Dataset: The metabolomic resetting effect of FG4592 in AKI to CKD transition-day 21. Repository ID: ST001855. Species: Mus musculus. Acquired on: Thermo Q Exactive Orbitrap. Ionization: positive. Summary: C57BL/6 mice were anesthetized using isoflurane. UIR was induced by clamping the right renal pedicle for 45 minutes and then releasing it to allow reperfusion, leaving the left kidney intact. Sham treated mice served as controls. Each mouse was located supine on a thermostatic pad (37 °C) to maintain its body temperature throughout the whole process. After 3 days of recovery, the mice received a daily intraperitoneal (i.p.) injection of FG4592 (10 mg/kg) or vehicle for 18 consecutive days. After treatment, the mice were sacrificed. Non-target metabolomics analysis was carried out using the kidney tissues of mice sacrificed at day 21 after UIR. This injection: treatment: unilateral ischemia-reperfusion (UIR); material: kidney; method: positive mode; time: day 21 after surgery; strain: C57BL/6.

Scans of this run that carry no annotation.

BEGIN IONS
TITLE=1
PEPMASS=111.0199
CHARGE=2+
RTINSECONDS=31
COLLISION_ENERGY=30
55.0550 89
69.0705 383
87.0044 999
88.0046 599
88.5032 144
89.0023 121
96.0096 261
97.0098 865
98.0074 171
106.0150 170
113.9637 360
115.9642 235
131.9740 207
133.9744 127
END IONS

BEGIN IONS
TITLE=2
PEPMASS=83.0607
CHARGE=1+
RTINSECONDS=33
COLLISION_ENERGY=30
53.0030 11
55.0185 29
55.0550 189
56.0502 999
59.0498 43
67.0422 11
67.0550 10
70.0656 12
74.0969 45
83.0608 373
END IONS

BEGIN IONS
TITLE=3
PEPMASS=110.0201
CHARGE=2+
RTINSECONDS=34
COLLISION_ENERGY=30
72.9376 24
77.9991 29
86.0067 34
86.5059 27
87.0044 999
87.5061 49
88.0045 19
94.0123 21
96.0096 323
96.5109 18
97.0099 29
98.5123 91
113.9638 309
131.9742 166
END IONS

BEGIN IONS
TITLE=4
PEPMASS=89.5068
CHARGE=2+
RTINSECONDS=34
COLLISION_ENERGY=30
55.0550 18
56.9656 11
57.0580 11
70.0658 50
72.0449 47
72.0813 999
72.9378 14
87.0044 52
96.0096 18
113.9638 46
131.9742 40
END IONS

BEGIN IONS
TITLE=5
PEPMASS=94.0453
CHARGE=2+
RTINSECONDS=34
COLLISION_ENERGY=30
53.0394 52
59.5218 99
62.0243 44
67.0549 45
68.5270 107
71.0296 999
71.5301 132
72.0283 46
78.0374 73
80.0348 474
80.5353 81
82.5375 242
91.0546 116
91.5427 63
END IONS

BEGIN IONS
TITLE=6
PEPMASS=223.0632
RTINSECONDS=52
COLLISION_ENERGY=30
57.0706 78
58.0658 30
121.0648 27
149.0232 999
150.0268 41
155.9745 96
156.9823 36
159.9688 35
165.0543 70
167.0332 43
174.9930 26
177.9563 95
200.9723 101
223.0630 35
END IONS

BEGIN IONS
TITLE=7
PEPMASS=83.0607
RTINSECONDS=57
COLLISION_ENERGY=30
53.0030 53
53.0393 11
55.0186 71
55.0550 338
56.0502 999
71.0296 98
72.0284 27
80.0349 75
83.0608 256
END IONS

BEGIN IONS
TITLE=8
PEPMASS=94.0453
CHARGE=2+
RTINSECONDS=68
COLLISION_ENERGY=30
59.5217 95
62.0243 33
68.5270 67
71.0296 999
71.5301 135
72.0283 56
78.0373 55
80.0348 382
80.5354 59
82.5375 175
91.0545 31
91.5427 29
100.0246 43
118.0349 38
END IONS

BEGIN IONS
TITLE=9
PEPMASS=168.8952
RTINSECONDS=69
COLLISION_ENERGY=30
84.0811 20
86.9927 23
100.0245 82
105.0033 40
110.0086 68
118.0349 78
123.0138 19
128.0191 999
129.0200 45
142.0346 31
146.0294 510
147.0311 24
151.0349 102
164.0399 25
END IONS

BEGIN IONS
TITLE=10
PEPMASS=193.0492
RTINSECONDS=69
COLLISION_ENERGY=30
86.9929 28
100.0246 91
105.0034 54
107.9600 34
110.0088 74
118.0349 70
128.0192 999
129.0202 264
130.0165 138
146.0296 457
147.0308 123
148.0269 70
151.0351 80
193.0491 145
END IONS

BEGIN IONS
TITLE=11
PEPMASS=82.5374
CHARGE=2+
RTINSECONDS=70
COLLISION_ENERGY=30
58.9985 44
59.5218 286
60.0221 39
62.0243 28
68.5270 163
71.0296 999
71.5301 140
72.0283 76
80.0348 460
80.5354 79
81.0334 36
82.5375 49
100.0246 79
118.0350 28
END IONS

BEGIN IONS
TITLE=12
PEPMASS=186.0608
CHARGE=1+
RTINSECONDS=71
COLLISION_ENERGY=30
84.9601 674
102.9705 163
120.9809 63
125.9862 87
140.0703 43
143.9967 179
146.0296 340
158.0661 207
162.0072 52
162.9932 121
164.0401 195
168.0504 49
176.0766 273
186.0609 999
END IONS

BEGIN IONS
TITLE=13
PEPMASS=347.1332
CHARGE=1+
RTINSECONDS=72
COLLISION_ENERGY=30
218.9827 26
232.9272 27
235.0084 331
236.0101 38
250.9384 29
253.0189 999
254.0209 119
258.0238 34
259.9649 23
260.9612 29
267.0348 29
276.0350 78
305.9699 20
309.0820 45
END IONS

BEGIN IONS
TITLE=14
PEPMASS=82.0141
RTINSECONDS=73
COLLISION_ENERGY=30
58.9985 44
60.0221 12
62.0243 28
71.0296 999
77.0089 13
78.0374 15
80.0348 481
82.0142 39
END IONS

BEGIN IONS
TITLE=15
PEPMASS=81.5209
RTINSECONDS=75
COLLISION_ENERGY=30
56.9655 14
58.9985 36
62.0243 25
71.0296 999
77.0088 17
78.0374 25
END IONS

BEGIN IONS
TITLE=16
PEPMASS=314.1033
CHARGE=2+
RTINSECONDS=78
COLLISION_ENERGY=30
62.0607 129
81.0340 54
109.0286 98
126.0550 37
142.0266 38
144.0651 60
162.0759 676
163.0796 48
177.0609 999
178.0647 168
246.0325 49
255.1080 37
297.1764 75
298.1606 96
END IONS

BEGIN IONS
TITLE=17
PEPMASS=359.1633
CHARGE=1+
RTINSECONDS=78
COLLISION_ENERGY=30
177.0607 18
191.0765 999
192.0801 39
207.0503 47
223.0243 44
223.0531 21
END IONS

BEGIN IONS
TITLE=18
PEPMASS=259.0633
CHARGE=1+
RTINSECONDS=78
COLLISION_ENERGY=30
122.9245 146
191.0764 999
192.0800 32
END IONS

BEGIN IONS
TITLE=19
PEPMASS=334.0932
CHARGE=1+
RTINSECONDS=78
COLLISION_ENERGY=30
90.9768 687
207.0510 999
226.8197 578
250.2070 592
283.9036 567
END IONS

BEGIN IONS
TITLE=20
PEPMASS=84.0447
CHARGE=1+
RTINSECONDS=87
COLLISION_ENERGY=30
53.0030 7
55.0550 8
56.0502 365
57.0536 5
84.0448 999
END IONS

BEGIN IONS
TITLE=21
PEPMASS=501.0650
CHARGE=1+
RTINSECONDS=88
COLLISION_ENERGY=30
126.0219 999
251.0362 172
END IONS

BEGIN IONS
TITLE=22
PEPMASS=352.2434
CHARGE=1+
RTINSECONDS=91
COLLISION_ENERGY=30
118.0863 999
119.0900 26
134.0270 16
235.1650 73
END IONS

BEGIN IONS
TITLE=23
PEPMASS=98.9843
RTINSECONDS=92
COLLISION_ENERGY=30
58.0294 8
69.0341 8
98.9844 999
END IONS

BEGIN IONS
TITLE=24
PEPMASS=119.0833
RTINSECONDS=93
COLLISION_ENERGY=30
58.0659 680
59.0737 999
74.0606 112
END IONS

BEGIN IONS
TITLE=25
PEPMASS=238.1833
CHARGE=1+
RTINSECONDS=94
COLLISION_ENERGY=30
102.0915 55
120.1019 999
121.1053 103
131.0853 10
END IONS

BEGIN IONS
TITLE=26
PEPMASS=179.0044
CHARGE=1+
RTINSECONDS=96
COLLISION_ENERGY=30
104.9684 5
119.9915 85
136.9940 15
160.9940 15
179.0046 999
END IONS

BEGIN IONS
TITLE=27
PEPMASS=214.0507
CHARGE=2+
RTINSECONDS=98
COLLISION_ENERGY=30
60.0815 853
74.0064 999
76.0220 308
84.0448 196
111.0554 621
120.0113 517
130.0498 250
130.5385 243
146.5244 431
155.0448 199
162.0217 315
170.1285 333
179.0482 466
233.0588 321
END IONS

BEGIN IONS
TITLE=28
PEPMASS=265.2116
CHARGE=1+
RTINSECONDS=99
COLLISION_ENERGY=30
102.0916 45
134.1174 999
135.1210 37
END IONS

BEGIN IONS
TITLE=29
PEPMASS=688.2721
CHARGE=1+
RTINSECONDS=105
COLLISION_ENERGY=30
127.0322 23
186.1058 203
230.0954 999
231.0981 58
244.1108 14
END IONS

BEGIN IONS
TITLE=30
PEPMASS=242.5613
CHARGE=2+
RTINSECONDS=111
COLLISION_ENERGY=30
74.0064 278
76.0221 276
76.0398 999
84.0445 135
88.0397 117
128.0706 342
130.0497 274
145.0967 113
146.9615 142
162.0218 330
179.0483 641
233.0589 183
235.0202 117
308.0892 204
END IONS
